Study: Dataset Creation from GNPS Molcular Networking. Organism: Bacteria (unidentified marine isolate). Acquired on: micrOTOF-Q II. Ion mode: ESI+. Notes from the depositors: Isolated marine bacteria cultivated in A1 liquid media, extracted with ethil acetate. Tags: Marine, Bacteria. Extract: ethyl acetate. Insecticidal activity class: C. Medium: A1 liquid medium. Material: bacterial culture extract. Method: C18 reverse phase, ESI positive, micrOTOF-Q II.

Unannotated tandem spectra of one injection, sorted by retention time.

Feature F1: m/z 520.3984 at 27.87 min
|| m/z || abundance ||
|| 101.088 || 594 ||
|| 109.098 || 684 ||
|| 117.090 || 1653 ||
|| 176.094 || 594 ||
|| 270.075 || 6709 ||
|| 288.084 || 10000 ||
|| 291.216 || 904 ||
|| 300.079 || 2166 ||
|| 312.112 || 635 ||
|| 330.136 || 668 ||
|| 344.069 || 2402 ||
|| 357.131 || 676 ||
|| 367.256 || 823 ||
|| 374.125 || 1010 ||
|| 386.117 || 651 ||
|| 404.134 || 1841 ||
|| 446.181 || 798 ||
|| 518.410 || 1376 ||

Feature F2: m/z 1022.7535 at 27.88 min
|| m/z || abundance ||
|| 117.115 || 533 ||
|| 316.114 || 370 ||
|| 333.262 || 280 ||
|| 349.259 || 275 ||
|| 357.145 || 684 ||
|| 358.153 || 269 ||
|| 373.117 || 337 ||
|| 447.344 || 320 ||
|| 523.380 || 292 ||
|| 554.333 || 482 ||
|| 639.466 || 432 ||
|| 690.550 || 331 ||
|| 691.289 || 482 ||
|| 707.319 || 286 ||
|| 777.452 || 342 ||
|| 778.448 || 387 ||
|| 1006.720 || 353 ||
|| 1022.754 || 10000 ||

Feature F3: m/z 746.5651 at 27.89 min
|| m/z || abundance ||
|| 133.086 || 466 ||
|| 283.261 || 183 ||
|| 310.190 || 284 ||
|| 344.301 || 205 ||
|| 353.227 || 302 ||
|| 357.139 || 419 ||
|| 358.161 || 211 ||
|| 396.145 || 192 ||
|| 441.258 || 224 ||
|| 501.306 || 227 ||
|| 503.294 || 239 ||
|| 547.327 || 4075 ||
|| 548.340 || 790 ||
|| 657.442 || 227 ||
|| 730.544 || 290 ||
|| 731.543 || 249 ||
|| 733.502 || 195 ||
|| 746.558 || 10000 ||

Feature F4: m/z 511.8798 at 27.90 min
|| m/z || abundance ||
|| 105.059 || 2411 ||
|| 107.078 || 2160 ||
|| 110.056 || 3367 ||
|| 270.017 || 2211 ||
|| 289.140 || 2160 ||
|| 301.285 || 2562 ||
|| 327.195 || 3618 ||
|| 330.126 || 2260 ||
|| 349.247 || 2160 ||
|| 357.175 || 3517 ||
|| 373.127 || 2411 ||
|| 373.208 || 2662 ||
|| 407.323 || 4171 ||
|| 414.269 || 2411 ||
|| 454.243 || 2411 ||
|| 459.317 || 2411 ||
|| 509.538 || 10000 ||
|| 510.344 || 4269 ||

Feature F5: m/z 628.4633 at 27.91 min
|| m/z || abundance ||
|| 103.039 || 2065 ||
|| 133.078 || 305 ||
|| 316.116 || 334 ||
|| 323.165 || 295 ||
|| 357.143 || 238 ||
|| 383.228 || 462 ||
|| 385.207 || 456 ||
|| 411.219 || 516 ||
|| 411.355 || 765 ||
|| 412.363 || 271 ||
|| 429.231 || 10000 ||
|| 430.237 || 1879 ||
|| 431.247 || 452 ||
|| 609.458 || 829 ||
|| 610.467 || 284 ||
|| 611.446 || 286 ||
|| 626.539 || 354 ||
|| 628.465 || 7720 ||

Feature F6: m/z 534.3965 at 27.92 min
|| m/z || abundance ||
|| 95.087 || 619 ||
|| 104.072 || 376 ||
|| 105.087 || 390 ||
|| 109.099 || 10000 ||
|| 110.097 || 699 ||
|| 127.111 || 2157 ||
|| 270.304 || 471 ||
|| 284.301 || 515 ||
|| 313.228 || 427 ||
|| 325.268 || 383 ||
|| 355.238 || 2334 ||
|| 357.139 || 1127 ||
|| 373.260 || 7261 ||
|| 374.263 || 950 ||
|| 411.316 || 383 ||
|| 501.279 || 405 ||
|| 531.402 || 412 ||
|| 532.497 || 721 ||

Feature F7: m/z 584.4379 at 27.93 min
|| m/z || abundance ||
|| 103.037 || 2937 ||
|| 133.081 || 461 ||
|| 283.174 || 589 ||
|| 283.251 || 350 ||
|| 284.268 || 514 ||
|| 286.180 || 350 ||
|| 317.139 || 355 ||
|| 339.202 || 636 ||
|| 341.192 || 710 ||
|| 367.208 || 536 ||
|| 368.178 || 398 ||
|| 371.238 || 345 ||
|| 385.210 || 10000 ||
|| 386.211 || 1204 ||
|| 567.426 || 387 ||
|| 581.375 || 329 ||
|| 582.428 || 859 ||
|| 584.440 || 2927 ||

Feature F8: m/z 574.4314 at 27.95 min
|| m/z || abundance ||
|| 91.058 || 1776 ||
|| 107.085 || 2684 ||
|| 273.207 || 2115 ||
|| 291.228 || 10000 ||
|| 293.178 || 2072 ||
|| 311.184 || 2875 ||
|| 315.183 || 2241 ||
|| 317.241 || 1734 ||
|| 331.264 || 3426 ||
|| 335.259 || 5899 ||
|| 336.263 || 2157 ||
|| 337.191 || 2030 ||
|| 355.215 || 2919 ||
|| 356.222 || 2389 ||
|| 481.355 || 2347 ||
|| 540.393 || 2135 ||
|| 557.394 || 7589 ||
|| 558.404 || 2432 ||

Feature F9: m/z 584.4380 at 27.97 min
|| m/z || abundance ||
|| 103.036 || 2000 ||
|| 133.083 || 419 ||
|| 270.041 || 316 ||
|| 279.144 || 297 ||
|| 283.172 || 228 ||
|| 297.149 || 382 ||
|| 327.210 || 341 ||
|| 339.194 || 1152 ||
|| 341.182 || 379 ||
|| 367.196 || 391 ||
|| 385.204 || 10000 ||
|| 386.206 || 2253 ||
|| 387.226 || 338 ||
|| 504.354 || 216 ||
|| 567.402 || 307 ||
|| 581.429 || 416 ||
|| 582.614 || 485 ||
|| 584.440 || 3770 ||

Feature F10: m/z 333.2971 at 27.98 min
|| m/z || abundance ||
|| 91.046 || 3086 ||
|| 97.092 || 3201 ||
|| 109.102 || 3657 ||
|| 130.036 || 10000 ||
|| 151.093 || 2915 ||
|| 156.078 || 914 ||
|| 189.068 || 2856 ||
|| 271.208 || 2742 ||
|| 275.231 || 1543 ||
|| 284.151 || 1086 ||
|| 289.233 || 1943 ||
|| 290.114 || 2915 ||
|| 314.216 || 1771 ||
|| 316.234 || 1315 ||
|| 317.256 || 4399 ||
|| 318.221 || 1486 ||
|| 331.204 || 2686 ||
|| 331.690 || 1028 ||

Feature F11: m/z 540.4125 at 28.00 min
|| m/z || abundance ||
|| 103.035 || 4377 ||
|| 133.083 || 1636 ||
|| 268.292 || 850 ||
|| 292.048 || 596 ||
|| 295.174 || 2812 ||
|| 296.332 || 1041 ||
|| 323.162 || 1390 ||
|| 327.201 || 953 ||
|| 341.179 || 10000 ||
|| 342.179 || 1493 ||
|| 349.260 || 556 ||
|| 426.110 || 1144 ||
|| 537.574 || 2279 ||
|| 537.705 || 659 ||
|| 538.227 || 802 ||
|| 538.420 || 604 ||
|| 538.582 || 9976 ||
|| 540.411 || 2263 ||

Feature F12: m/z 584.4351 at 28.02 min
|| m/z || abundance ||
|| 103.038 || 3198 ||
|| 270.035 || 273 ||
|| 279.145 || 348 ||
|| 283.178 || 285 ||
|| 297.156 || 253 ||
|| 339.200 || 1404 ||
|| 340.199 || 342 ||
|| 341.189 || 383 ||
|| 367.194 || 681 ||
|| 385.206 || 10000 ||
|| 386.205 || 1289 ||
|| 387.211 || 294 ||
|| 584.431 || 3203 ||

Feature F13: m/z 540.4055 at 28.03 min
|| m/z || abundance ||
|| 103.035 || 3481 ||
|| 133.086 || 720 ||
|| 283.187 || 268 ||
|| 285.274 || 235 ||
|| 295.176 || 1196 ||
|| 297.149 || 335 ||
|| 297.323 || 245 ||
|| 314.184 || 235 ||
|| 323.169 || 637 ||
|| 328.207 || 281 ||
|| 341.180 || 10000 ||
|| 342.187 || 2051 ||
|| 497.308 || 432 ||
|| 523.417 || 760 ||
|| 537.255 || 228 ||
|| 537.578 || 1431 ||
|| 538.586 || 4094 ||
|| 540.404 || 1381 ||

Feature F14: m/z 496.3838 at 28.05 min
|| m/z || abundance ||
|| 103.039 || 1354 ||
|| 107.080 || 503 ||
|| 113.013 || 453 ||
|| 130.041 || 10000 ||
|| 131.041 || 800 ||
|| 139.941 || 234 ||
|| 279.151 || 351 ||
|| 283.166 || 265 ||
|| 297.153 || 3140 ||
|| 357.158 || 246 ||
|| 358.153 || 527 ||
|| 359.163 || 265 ||
|| 397.303 || 355 ||
|| 415.311 || 390 ||
|| 416.317 || 269 ||
|| 443.348 || 476 ||
|| 444.306 || 254 ||
|| 479.395 || 382 ||

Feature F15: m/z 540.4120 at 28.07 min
|| m/z || abundance ||
|| 103.039 || 2529 ||
|| 133.086 || 404 ||
|| 295.176 || 1172 ||
|| 296.180 || 305 ||
|| 313.194 || 609 ||
|| 323.171 || 750 ||
|| 341.179 || 10000 ||
|| 342.187 || 1078 ||
|| 343.182 || 263 ||
|| 357.144 || 203 ||
|| 426.128 || 231 ||
|| 523.386 || 265 ||
|| 537.584 || 498 ||
|| 538.588 || 1996 ||
|| 540.407 || 1520 ||

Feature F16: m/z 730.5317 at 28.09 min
|| m/z || abundance ||
|| 255.232 || 4341 ||
|| 256.233 || 2240 ||
|| 269.851 || 492 ||
|| 283.268 || 703 ||
|| 316.124 || 578 ||
|| 355.281 || 531 ||
|| 357.142 || 1210 ||
|| 633.466 || 913 ||
|| 634.446 || 843 ||
|| 644.182 || 703 ||
|| 672.159 || 797 ||
|| 691.295 || 789 ||
|| 712.472 || 1241 ||
|| 713.236 || 679 ||
|| 713.499 || 4043 ||
|| 714.506 || 1733 ||
|| 728.450 || 508 ||
|| 730.532 || 10000 ||

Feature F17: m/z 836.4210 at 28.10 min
|| m/z || abundance ||
|| 109.095 || 4568 ||
|| 127.036 || 5430 ||
|| 258.147 || 3706 ||
|| 277.076 || 3621 ||
|| 285.126 || 5000 ||
|| 316.110 || 4224 ||
|| 344.147 || 4138 ||
|| 345.142 || 10000 ||
|| 346.156 || 4656 ||
|| 355.189 || 4224 ||
|| 357.161 || 3362 ||
|| 359.157 || 9653 ||
|| 373.189 || 4568 ||
|| 426.329 || 4053 ||
|| 443.231 || 3794 ||
|| 444.244 || 4656 ||
|| 543.408 || 3621 ||
|| 592.309 || 4568 ||

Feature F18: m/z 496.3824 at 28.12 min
|| m/z || abundance ||
|| 103.037 || 2888 ||
|| 109.101 || 235 ||
|| 113.018 || 420 ||
|| 130.040 || 10000 ||
|| 131.046 || 1361 ||
|| 133.092 || 434 ||
|| 251.161 || 245 ||
|| 271.259 || 452 ||
|| 279.149 || 697 ||
|| 297.155 || 5542 ||
|| 357.143 || 494 ||
|| 358.148 || 623 ||
|| 359.144 || 674 ||
|| 451.237 || 263 ||
|| 457.063 || 337 ||
|| 459.273 || 314 ||
|| 467.151 || 277 ||
|| 496.382 || 669 ||

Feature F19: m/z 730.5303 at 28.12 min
|| m/z || abundance ||
|| 107.084 || 585 ||
|| 255.246 || 1687 ||
|| 256.228 || 1012 ||
|| 283.249 || 750 ||
|| 316.121 || 862 ||
|| 325.249 || 480 ||
|| 335.201 || 525 ||
|| 357.151 || 607 ||
|| 483.324 || 622 ||
|| 633.444 || 630 ||
|| 634.446 || 532 ||
|| 658.166 || 742 ||
|| 672.174 || 502 ||
|| 711.502 || 547 ||
|| 713.493 || 1866 ||
|| 714.490 || 1566 ||
|| 715.512 || 914 ||
|| 730.529 || 10000 ||

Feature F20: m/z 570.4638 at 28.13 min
|| m/z || abundance ||
|| 119.090 || 469 ||
|| 133.082 || 544 ||
|| 265.160 || 430 ||
|| 271.259 || 499 ||
|| 283.268 || 435 ||
|| 287.233 || 425 ||
|| 289.248 || 460 ||
|| 291.227 || 894 ||
|| 327.203 || 420 ||
|| 331.259 || 652 ||
|| 335.261 || 1388 ||
|| 337.229 || 454 ||
|| 355.204 || 845 ||
|| 371.225 || 10000 ||
|| 372.232 || 1324 ||
|| 553.428 || 795 ||
|| 554.429 || 1433 ||
|| 568.369 || 573 ||

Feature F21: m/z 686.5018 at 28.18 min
|| m/z || abundance ||
|| 255.232 || 2273 ||
|| 256.223 || 486 ||
|| 283.258 || 740 ||
|| 335.167 || 2170 ||
|| 336.187 || 486 ||
|| 337.156 || 350 ||
|| 357.145 || 10000 ||
|| 358.148 || 2155 ||
|| 359.141 || 766 ||
|| 373.118 || 1528 ||
|| 374.113 || 331 ||
|| 398.170 || 696 ||
|| 589.426 || 865 ||
|| 590.440 || 362 ||
|| 605.416 || 439 ||
|| 669.471 || 1456 ||
|| 670.474 || 947 ||
|| 686.503 || 3113 ||

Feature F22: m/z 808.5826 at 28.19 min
|| m/z || abundance ||
|| 91.069 || 5487 ||
|| 263.089 || 5242 ||
|| 292.233 || 5608 ||
|| 295.225 || 5974 ||
|| 301.224 || 10000 ||
|| 307.261 || 6340 ||
|| 317.155 || 6461 ||
|| 336.235 || 6098 ||
|| 354.102 || 6219 ||
|| 373.111 || 5853 ||
|| 374.110 || 6219 ||
|| 409.290 || 5487 ||
|| 423.317 || 7314 ||
|| 424.316 || 5366 ||
|| 458.079 || 5974 ||
|| 613.453 || 5366 ||
|| 670.293 || 7680 ||
|| 792.663 || 5608 ||

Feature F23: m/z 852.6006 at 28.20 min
|| m/z || abundance ||
|| 116.073 || 1674 ||
|| 264.183 || 1755 ||
|| 292.059 || 9062 ||
|| 293.057 || 2408 ||
|| 325.186 || 1632 ||
|| 358.171 || 2245 ||
|| 403.231 || 2041 ||
|| 426.314 || 2490 ||
|| 439.302 || 1674 ||
|| 507.302 || 1877 ||
|| 539.534 || 1632 ||
|| 542.159 || 10000 ||
|| 543.160 || 3838 ||
|| 554.475 || 1877 ||
|| 560.069 || 1632 ||
|| 647.644 || 1796 ||
|| 683.496 || 1959 ||
|| 837.578 || 3918 ||

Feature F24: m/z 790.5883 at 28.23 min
|| m/z || abundance ||
|| 97.099 || 1061 ||
|| 103.070 || 1061 ||
|| 119.080 || 1040 ||
|| 147.062 || 1210 ||
|| 316.117 || 1125 ||
|| 327.200 || 977 ||
|| 357.137 || 1869 ||
|| 394.327 || 1125 ||
|| 402.285 || 1189 ||
|| 419.359 || 1232 ||
|| 447.224 || 955 ||
|| 479.334 || 977 ||
|| 499.228 || 1019 ||
|| 582.462 || 1168 ||
|| 592.355 || 1125 ||
|| 773.572 || 2761 ||
|| 774.558 || 2229 ||
|| 790.582 || 10000 ||

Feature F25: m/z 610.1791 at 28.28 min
|| m/z || abundance ||
|| 258.113 || 392 ||
|| 283.026 || 544 ||
|| 285.009 || 1207 ||
|| 286.006 || 369 ||
|| 299.057 || 1392 ||
|| 300.061 || 710 ||
|| 355.070 || 10000 ||
|| 356.070 || 3567 ||
|| 357.070 || 2554 ||
|| 371.100 || 599 ||
|| 373.078 || 567 ||
|| 415.038 || 1037 ||
|| 415.250 || 2203 ||
|| 489.039 || 714 ||
|| 577.143 || 562 ||
|| 608.409 || 544 ||
|| 608.613 || 751 ||
|| 610.183 || 2111 ||

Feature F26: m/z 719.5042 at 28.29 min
|| m/z || abundance ||
|| 133.085 || 6241 ||
|| 261.222 || 6052 ||
|| 270.031 || 4840 ||
|| 270.700 || 7074 ||
|| 316.120 || 6052 ||
|| 317.111 || 5924 ||
|| 349.765 || 4585 ||
|| 357.137 || 6688 ||
|| 358.152 || 6179 ||
|| 411.363 || 5542 ||
|| 429.335 || 4268 ||
|| 627.455 || 4331 ||
|| 645.450 || 4458 ||
|| 682.502 || 4141 ||
|| 703.510 || 4203 ||
|| 705.473 || 7453 ||
|| 716.548 || 10000 ||
|| 717.544 || 4268 ||

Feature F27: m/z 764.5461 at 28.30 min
|| m/z || abundance ||
|| 163.104 || 712 ||
|| 291.222 || 1110 ||
|| 307.271 || 699 ||
|| 311.149 || 663 ||
|| 316.114 || 1351 ||
|| 357.151 || 1423 ||
|| 358.137 || 1122 ||
|| 395.306 || 736 ||
|| 411.373 || 699 ||
|| 423.299 || 736 ||
|| 429.242 || 869 ||
|| 547.314 || 663 ||
|| 613.424 || 1942 ||
|| 747.508 || 2063 ||
|| 748.536 || 1134 ||
|| 749.506 || 1206 ||
|| 762.516 || 856 ||
|| 764.552 || 10000 ||

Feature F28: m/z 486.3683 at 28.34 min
|| m/z || abundance ||
|| 105.069 || 5801 ||
|| 109.101 || 4146 ||
|| 121.057 || 4353 ||
|| 133.087 || 6064 ||
|| 262.214 || 2798 ||
|| 285.175 || 4714 ||
|| 290.074 || 2539 ||
|| 291.234 || 8911 ||
|| 330.188 || 2954 ||
|| 335.262 || 8188 ||
|| 343.213 || 2747 ||
|| 373.133 || 2798 ||
|| 386.272 || 2747 ||
|| 411.410 || 2695 ||
|| 425.148 || 2590 ||
|| 466.451 || 2695 ||
|| 468.390 || 2539 ||
|| 469.340 || 10000 ||

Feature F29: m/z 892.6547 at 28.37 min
|| m/z || abundance ||
|| 105.068 || 1332 ||
|| 115.072 || 1036 ||
|| 270.029 || 10000 ||
|| 287.184 || 1301 ||
|| 299.213 || 2930 ||
|| 305.135 || 1095 ||
|| 309.216 || 1420 ||
|| 311.018 || 1420 ||
|| 317.142 || 1332 ||
|| 357.141 || 1982 ||
|| 414.293 || 1095 ||
|| 439.752 || 1450 ||
|| 457.061 || 1154 ||
|| 481.073 || 1065 ||
|| 520.034 || 1154 ||
|| 559.271 || 1420 ||
|| 561.299 || 1154 ||
|| 877.616 || 1124 ||

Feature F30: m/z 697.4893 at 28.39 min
|| m/z || abundance ||
|| 105.066 || 5171 ||
|| 142.086 || 4492 ||
|| 307.724 || 5933 ||
|| 309.271 || 5337 ||
|| 320.173 || 4407 ||
|| 327.763 || 5425 ||
|| 329.205 || 4492 ||
|| 336.738 || 4746 ||
|| 351.209 || 7964 ||
|| 357.146 || 7544 ||
|| 358.162 || 4575 ||
|| 371.241 || 6440 ||
|| 376.176 || 4492 ||
|| 415.288 || 4575 ||
|| 565.369 || 4661 ||
|| 590.849 || 4915 ||
|| 665.539 || 4832 ||
|| 695.456 || 10000 ||

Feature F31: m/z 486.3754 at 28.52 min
|| m/z || abundance ||
|| 91.051 || 1981 ||
|| 105.071 || 2148 ||
|| 118.070 || 859 ||
|| 119.051 || 1312 ||
|| 121.074 || 1014 ||
|| 263.104 || 1372 ||
|| 283.172 || 1074 ||
|| 284.161 || 847 ||
|| 287.233 || 3115 ||
|| 291.232 || 10000 ||
|| 292.241 || 1599 ||
|| 305.237 || 2101 ||
|| 315.178 || 811 ||
|| 335.257 || 5894 ||
|| 336.268 || 883 ||
|| 373.132 || 1289 ||
|| 469.356 || 4607 ||
|| 484.269 || 1026 ||

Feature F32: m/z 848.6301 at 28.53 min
|| m/z || abundance ||
|| 125.161 || 5590 ||
|| 130.037 || 5266 ||
|| 133.083 || 5054 ||
|| 285.114 || 6344 ||
|| 355.334 || 5805 ||
|| 391.279 || 5159 ||
|| 425.297 || 6020 ||
|| 429.217 || 6236 ||
|| 481.200 || 6020 ||
|| 502.344 || 6344 ||
|| 537.246 || 5159 ||
|| 538.252 || 6128 ||
|| 541.480 || 4838 ||
|| 649.397 || 4838 ||
|| 650.402 || 10000 ||
|| 660.272 || 4946 ||
|| 737.858 || 5266 ||
|| 774.579 || 4731 ||

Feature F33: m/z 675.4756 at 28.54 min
|| m/z || abundance ||
|| 134.089 || 1558 ||
|| 293.173 || 1660 ||
|| 305.186 || 1455 ||
|| 316.110 || 2008 ||
|| 330.211 || 10000 ||
|| 331.207 || 1926 ||
|| 373.121 || 1803 ||
|| 407.283 || 1578 ||
|| 427.242 || 2418 ||
|| 447.302 || 1414 ||
|| 467.329 || 1495 ||
|| 525.362 || 2827 ||
|| 526.382 || 1558 ||
|| 656.631 || 1414 ||
|| 659.463 || 4343 ||
|| 672.542 || 1537 ||
|| 673.466 || 1681 ||
|| 675.472 || 2255 ||

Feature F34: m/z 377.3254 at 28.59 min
|| m/z || abundance ||
|| 96.085 || 4556 ||
|| 98.098 || 9493 ||
|| 119.077 || 3798 ||
|| 251.039 || 10000 ||
|| 259.189 || 4937 ||
|| 272.124 || 3925 ||
|| 300.191 || 5698 ||
|| 302.053 || 3291 ||
|| 313.026 || 3798 ||
|| 316.288 || 5571 ||
|| 333.224 || 4810 ||
|| 333.829 || 6582 ||
|| 335.145 || 4433 ||
|| 336.174 || 9112 ||
|| 361.272 || 5063 ||
|| 375.096 || 4433 ||
|| 375.221 || 5317 ||
|| 375.285 || 4433 ||

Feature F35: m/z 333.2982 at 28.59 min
|| m/z || abundance ||
|| 101.001 || 8766 ||
|| 109.059 || 5890 ||
|| 110.850 || 822 ||
|| 129.061 || 6573 ||
|| 130.035 || 10000 ||
|| 133.094 || 5206 ||
|| 204.848 || 1917 ||
|| 274.253 || 4521 ||
|| 287.271 || 5615 ||
|| 293.944 || 4521 ||
|| 297.257 || 4658 ||
|| 313.243 || 5615 ||
|| 330.832 || 2329 ||
|| 331.176 || 7124 ||

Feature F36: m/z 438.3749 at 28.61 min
|| m/z || abundance ||
|| 98.104 || 531 ||
|| 131.094 || 588 ||
|| 133.082 || 1857 ||
|| 239.153 || 1015 ||
|| 264.192 || 531 ||
|| 301.272 || 2249 ||
|| 306.126 || 600 ||
|| 324.081 || 1465 ||
|| 357.140 || 3311 ||
|| 358.144 || 554 ||
|| 363.313 || 2861 ||
|| 376.321 || 600 ||
|| 403.339 || 1615 ||
|| 405.338 || 565 ||
|| 421.351 || 10000 ||
|| 422.349 || 1707 ||
|| 423.333 || 508 ||
|| 436.360 || 761 ||

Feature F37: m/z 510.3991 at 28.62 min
|| m/z || abundance ||
|| 95.082 || 576 ||
|| 255.232 || 10000 ||
|| 256.235 || 1779 ||
|| 299.253 || 360 ||
|| 327.209 || 278 ||
|| 473.331 || 232 ||
|| 493.378 || 592 ||
|| 494.369 || 306 ||
|| 508.546 || 895 ||

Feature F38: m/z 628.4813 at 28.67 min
|| m/z || abundance ||
|| 95.084 || 252 ||
|| 97.095 || 213 ||
|| 105.067 || 461 ||
|| 109.108 || 232 ||
|| 119.084 || 235 ||
|| 131.084 || 204 ||
|| 395.367 || 3059 ||
|| 396.368 || 1043 ||
|| 397.367 || 205 ||
|| 413.377 || 10000 ||
|| 414.377 || 4253 ||
|| 415.388 || 587 ||
|| 431.388 || 1105 ||
|| 432.387 || 364 ||
|| 611.471 || 315 ||

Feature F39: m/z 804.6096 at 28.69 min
|| m/z || abundance ||
|| 103.074 || 1125 ||
|| 104.995 || 1019 ||
|| 263.252 || 977 ||
|| 291.228 || 1083 ||
|| 316.101 || 1401 ||
|| 317.119 || 1083 ||
|| 323.241 || 1528 ||
|| 397.240 || 1316 ||
|| 423.308 || 1083 ||
|| 557.425 || 1232 ||
|| 605.362 || 2527 ||
|| 606.390 || 1125 ||
|| 607.384 || 977 ||
|| 671.441 || 1061 ||
|| 787.581 || 1232 ||
|| 788.500 || 1168 ||
|| 790.344 || 1252 ||
|| 804.606 || 10000 ||

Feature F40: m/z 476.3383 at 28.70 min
|| m/z || abundance ||
|| 93.065 || 862 ||
|| 98.056 || 1488 ||
|| 99.089 || 493 ||
|| 105.068 || 483 ||
|| 143.079 || 550 ||
|| 293.275 || 626 ||
|| 315.222 || 436 ||
|| 348.320 || 872 ||
|| 366.343 || 616 ||
|| 394.330 || 6646 ||
|| 395.339 || 1005 ||
|| 412.340 || 10000 ||
|| 413.349 || 1820 ||
|| 440.329 || 663 ||
|| 441.345 || 626 ||
|| 458.331 || 2455 ||
|| 459.319 || 673 ||
|| 474.450 || 455 ||

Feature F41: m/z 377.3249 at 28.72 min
|| m/z || abundance ||
|| 96.088 || 2249 ||
|| 101.065 || 2426 ||
|| 103.078 || 1775 ||
|| 105.068 || 2307 ||
|| 107.085 || 2544 ||
|| 163.017 || 2544 ||
|| 255.225 || 10000 ||
|| 256.225 || 2130 ||
|| 281.240 || 2190 ||
|| 300.216 || 2839 ||
|| 330.195 || 1538 ||
|| 335.168 || 3906 ||
|| 347.297 || 2072 ||
|| 358.232 || 1656 ||
|| 359.282 || 1775 ||
|| 361.299 || 3906 ||
|| 375.118 || 1598 ||
|| 375.283 || 2190 ||

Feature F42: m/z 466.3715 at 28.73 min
|| m/z || abundance ||
|| 95.082 || 263 ||
|| 109.095 || 281 ||
|| 111.040 || 215 ||
|| 133.081 || 437 ||
|| 255.235 || 10000 ||
|| 256.232 || 2336 ||
|| 256.766 || 207 ||
|| 357.142 || 226 ||
|| 362.215 || 219 ||
|| 397.118 || 226 ||
|| 447.338 || 267 ||
|| 449.334 || 607 ||
|| 464.275 || 263 ||

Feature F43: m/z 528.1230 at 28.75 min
|| m/z || abundance ||
|| 94.062 || 253 ||
|| 112.075 || 263 ||
|| 136.112 || 245 ||
|| 173.027 || 235 ||
|| 271.136 || 225 ||
|| 286.066 || 296 ||
|| 291.232 || 861 ||
|| 303.097 || 10000 ||
|| 304.103 || 1659 ||
|| 305.100 || 683 ||
|| 311.192 || 659 ||
|| 327.199 || 683 ||
|| 343.132 || 1313 ||
|| 526.516 || 1243 ||

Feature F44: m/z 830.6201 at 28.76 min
|| m/z || abundance ||
|| 288.079 || 736 ||
|| 314.285 || 565 ||
|| 331.249 || 1445 ||
|| 357.141 || 959 ||
|| 418.137 || 618 ||
|| 420.311 || 933 ||
|| 423.324 || 578 ||
|| 425.300 || 907 ||
|| 447.478 || 591 ||
|| 448.340 || 630 ||
|| 477.355 || 552 ||
|| 532.080 || 644 ||
|| 547.181 || 696 ||
|| 552.490 || 644 ||
|| 599.425 || 670 ||
|| 814.595 || 1077 ||
|| 815.602 || 894 ||
|| 830.616 || 10000 ||

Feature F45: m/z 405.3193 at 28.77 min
|| m/z || abundance ||
|| 93.061 || 2181 ||
|| 101.075 || 3137 ||
|| 139.168 || 2607 ||
|| 255.227 || 10000 ||
|| 261.173 || 2128 ||
|| 263.228 || 2234 ||
|| 264.786 || 2607 ||
|| 270.023 || 3457 ||
|| 271.013 || 1968 ||
|| 273.169 || 1968 ||
|| 275.137 || 2074 ||
|| 323.220 || 2446 ||
|| 334.277 || 2128 ||
|| 335.287 || 2234 ||
|| 364.220 || 2234 ||
|| 390.121 || 3882 ||
|| 403.288 || 2925 ||
|| 403.429 || 2288 ||

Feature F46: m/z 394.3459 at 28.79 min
|| m/z || abundance ||
|| 88.041 || 618 ||
|| 103.079 || 781 ||
|| 109.092 || 664 ||
|| 113.148 || 688 ||
|| 117.094 || 792 ||
|| 133.095 || 991 ||
|| 251.041 || 1189 ||
|| 266.250 || 769 ||
|| 272.152 || 594 ||
|| 301.277 || 2961 ||
|| 302.267 || 629 ||
|| 319.287 || 1061 ||
|| 343.293 || 991 ||
|| 359.321 || 1584 ||
|| 377.323 || 10000 ||
|| 378.330 || 2494 ||
|| 379.297 || 979 ||
|| 380.272 || 711 ||

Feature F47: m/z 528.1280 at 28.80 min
|| m/z || abundance ||
|| 105.074 || 782 ||
|| 107.076 || 687 ||
|| 111.044 || 727 ||
|| 112.087 || 687 ||
|| 119.086 || 655 ||
|| 121.060 || 671 ||
|| 135.077 || 759 ||
|| 287.237 || 1254 ||
|| 291.230 || 2491 ||
|| 303.103 || 10000 ||
|| 304.104 || 2788 ||
|| 305.095 || 1350 ||
|| 311.189 || 3713 ||
|| 327.197 || 4705 ||
|| 328.199 || 1038 ||
|| 343.127 || 1821 ||
|| 495.410 || 895 ||
|| 526.519 || 3330 ||

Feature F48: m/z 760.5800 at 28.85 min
|| m/z || abundance ||
|| 107.050 || 424 ||
|| 110.063 || 346 ||
|| 277.204 || 411 ||
|| 335.242 || 561 ||
|| 345.208 || 372 ||
|| 465.335 || 437 ||
|| 503.300 || 490 ||
|| 515.283 || 437 ||
|| 543.328 || 607 ||
|| 561.352 || 2649 ||
|| 562.350 || 673 ||
|| 563.373 || 418 ||
|| 576.861 || 450 ||
|| 613.451 || 601 ||
|| 633.431 || 457 ||
|| 743.534 || 757 ||
|| 758.551 || 359 ||
|| 760.582 || 10000 ||

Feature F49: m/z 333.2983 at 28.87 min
|| m/z || abundance ||
|| 91.059 || 1456 ||
|| 92.058 || 939 ||
|| 109.116 || 1294 ||
|| 113.134 || 1359 ||
|| 125.014 || 939 ||
|| 130.037 || 971 ||
|| 135.114 || 1133 ||
|| 192.986 || 259 ||
|| 252.976 || 550 ||
|| 255.230 || 10000 ||
|| 256.239 || 2751 ||
|| 307.177 || 1165 ||
|| 314.031 || 647 ||
|| 319.145 || 777 ||
|| 330.842 || 323 ||
|| 331.233 || 745 ||
|| 331.665 || 453 ||

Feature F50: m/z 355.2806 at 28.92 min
|| m/z || abundance ||
|| 91.960 || 69 ||
|| 98.062 || 81 ||
|| 107.094 || 89 ||
|| 108.961 || 69 ||
|| 115.044 || 82 ||
|| 115.870 || 89 ||
|| 120.094 || 81 ||
|| 212.842 || 82 ||
|| 228.056 || 58 ||
|| 264.314 || 56 ||
|| 270.037 || 161 ||
|| 295.286 || 64 ||
|| 299.195 || 60 ||
|| 303.229 || 66 ||
|| 337.299 || 101 ||
|| 339.274 || 92 ||
|| 340.291 || 76 ||
|| 355.280 || 10000 ||

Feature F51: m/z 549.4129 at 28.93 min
|| m/z || abundance ||
|| 97.058 || 1860 ||
|| 102.051 || 1377 ||
|| 115.074 || 2827 ||
|| 117.090 || 10000 ||
|| 175.132 || 1232 ||
|| 262.708 || 1377 ||
|| 270.016 || 1643 ||
|| 291.217 || 5073 ||
|| 307.282 || 1328 ||
|| 309.224 || 2512 ||
|| 349.255 || 3091 ||
|| 367.266 || 1473 ||
|| 373.128 || 1643 ||
|| 407.296 || 1763 ||
|| 444.334 || 1473 ||
|| 465.343 || 3381 ||
|| 523.393 || 1836 ||
|| 547.359 || 5410 ||

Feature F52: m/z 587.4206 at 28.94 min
|| m/z || abundance ||
|| 119.075 || 1548 ||
|| 133.089 || 2301 ||
|| 283.153 || 1649 ||
|| 285.280 || 2465 ||
|| 291.222 || 2646 ||
|| 305.249 || 1691 ||
|| 308.294 || 2646 ||
|| 309.178 || 1792 ||
|| 311.185 || 10000 ||
|| 329.192 || 1874 ||
|| 331.253 || 2444 ||
|| 349.247 || 1710 ||
|| 355.210 || 2913 ||
|| 427.311 || 2423 ||
|| 437.341 || 1588 ||
|| 495.348 || 1813 ||
|| 571.413 || 4968 ||
|| 585.446 || 1833 ||

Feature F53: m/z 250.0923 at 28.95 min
|| m/z || abundance ||
|| 105.032 || 1531 ||
|| 112.031 || 3408 ||
|| 113.015 || 5679 ||
|| 116.081 || 1777 ||
|| 130.039 || 10000 ||
|| 131.019 || 1260 ||
|| 132.865 || 247 ||
|| 188.972 || 296 ||

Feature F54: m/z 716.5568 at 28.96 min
|| m/z || abundance ||
|| 103.037 || 626 ||
|| 130.034 || 463 ||
|| 309.186 || 486 ||
|| 316.121 || 735 ||
|| 357.150 || 1125 ||
|| 359.149 || 427 ||
|| 371.225 || 595 ||
|| 375.152 || 450 ||
|| 499.316 || 1212 ||
|| 511.367 || 526 ||
|| 517.318 || 4036 ||
|| 518.326 || 1716 ||
|| 569.429 || 654 ||
|| 633.454 || 903 ||
|| 703.522 || 549 ||
|| 713.552 || 531 ||
|| 714.543 || 1108 ||
|| 716.552 || 10000 ||

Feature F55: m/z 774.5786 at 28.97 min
|| m/z || abundance ||
|| 103.046 || 1093 ||
|| 273.268 || 1324 ||
|| 282.187 || 1093 ||
|| 295.191 || 1303 ||
|| 303.702 || 1219 ||
|| 328.085 || 1197 ||
|| 337.233 || 1134 ||
|| 379.950 || 1344 ||
|| 467.355 || 2543 ||
|| 468.352 || 1450 ||
|| 561.309 || 1093 ||
|| 566.287 || 1534 ||
|| 569.022 || 1240 ||
|| 677.487 || 10000 ||
|| 678.485 || 3907 ||
|| 679.487 || 1744 ||
|| 757.546 || 2394 ||
|| 759.595 || 1303 ||

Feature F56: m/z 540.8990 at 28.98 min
|| m/z || abundance ||
|| 102.065 || 382 ||
|| 273.236 || 592 ||
|| 292.056 || 2561 ||
|| 305.249 || 657 ||
|| 331.279 || 404 ||
|| 342.312 || 411 ||
|| 357.164 || 454 ||
|| 390.317 || 541 ||
|| 396.114 || 382 ||
|| 407.301 || 382 ||
|| 426.116 || 1884 ||
|| 486.198 || 390 ||
|| 523.409 || 974 ||
|| 526.313 || 390 ||
|| 537.561 || 837 ||
|| 538.354 || 793 ||
|| 538.589 || 10000 ||
|| 539.357 || 519 ||

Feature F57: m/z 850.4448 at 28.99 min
|| m/z || abundance ||
|| 113.090 || 3796 ||
|| 128.039 || 3164 ||
|| 270.026 || 3545 ||
|| 283.245 || 3987 ||
|| 288.083 || 3545 ||
|| 292.051 || 6392 ||
|| 293.723 || 3291 ||
|| 357.148 || 8799 ||
|| 359.164 || 9937 ||
|| 373.178 || 4683 ||
|| 374.194 || 9238 ||
|| 457.236 || 3291 ||
|| 458.238 || 7471 ||
|| 459.260 || 5190 ||
|| 482.339 || 3672 ||
|| 490.330 || 3608 ||
|| 542.155 || 10000 ||
|| 631.064 || 3545 ||

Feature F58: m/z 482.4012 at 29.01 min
|| m/z || abundance ||
|| 97.103 || 405 ||
|| 111.109 || 748 ||
|| 133.085 || 2710 ||
|| 177.113 || 508 ||
|| 271.262 || 926 ||
|| 272.273 || 446 ||
|| 283.172 || 8345 ||
|| 284.162 || 405 ||
|| 315.293 || 1173 ||
|| 357.145 || 460 ||
|| 369.265 || 384 ||
|| 377.330 || 480 ||
|| 421.348 || 1125 ||
|| 429.333 || 549 ||
|| 465.376 || 10000 ||
|| 466.378 || 1907 ||
|| 467.393 || 439 ||
|| 480.534 || 775 ||

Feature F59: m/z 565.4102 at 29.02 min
|| m/z || abundance ||
|| 117.087 || 1503 ||
|| 133.083 || 1934 ||
|| 276.228 || 1113 ||
|| 285.293 || 1738 ||
|| 298.338 || 10000 ||
|| 300.341 || 1543 ||
|| 309.189 || 2910 ||
|| 312.324 || 3651 ||
|| 327.203 || 1347 ||
|| 328.253 || 1640 ||
|| 329.308 || 3086 ||
|| 357.132 || 3028 ||
|| 358.148 || 1875 ||
|| 459.293 || 1230 ||
|| 522.338 || 1172 ||
|| 531.338 || 1289 ||
|| 562.570 || 1640 ||
|| 563.357 || 1914 ||

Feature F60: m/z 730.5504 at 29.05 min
|| m/z || abundance ||
|| 103.033 || 992 ||
|| 309.277 || 575 ||
|| 316.121 || 842 ||
|| 323.213 || 623 ||
|| 357.144 || 1349 ||
|| 359.147 || 589 ||
|| 423.309 || 630 ||
|| 517.279 || 1533 ||
|| 563.354 || 630 ||
|| 633.452 || 6914 ||
|| 634.461 || 3545 ||
|| 635.453 || 657 ||
|| 649.396 || 630 ||
|| 686.178 || 609 ||
|| 711.493 || 582 ||
|| 712.504 || 589 ||
|| 727.485 || 938 ||
|| 730.540 || 10000 ||
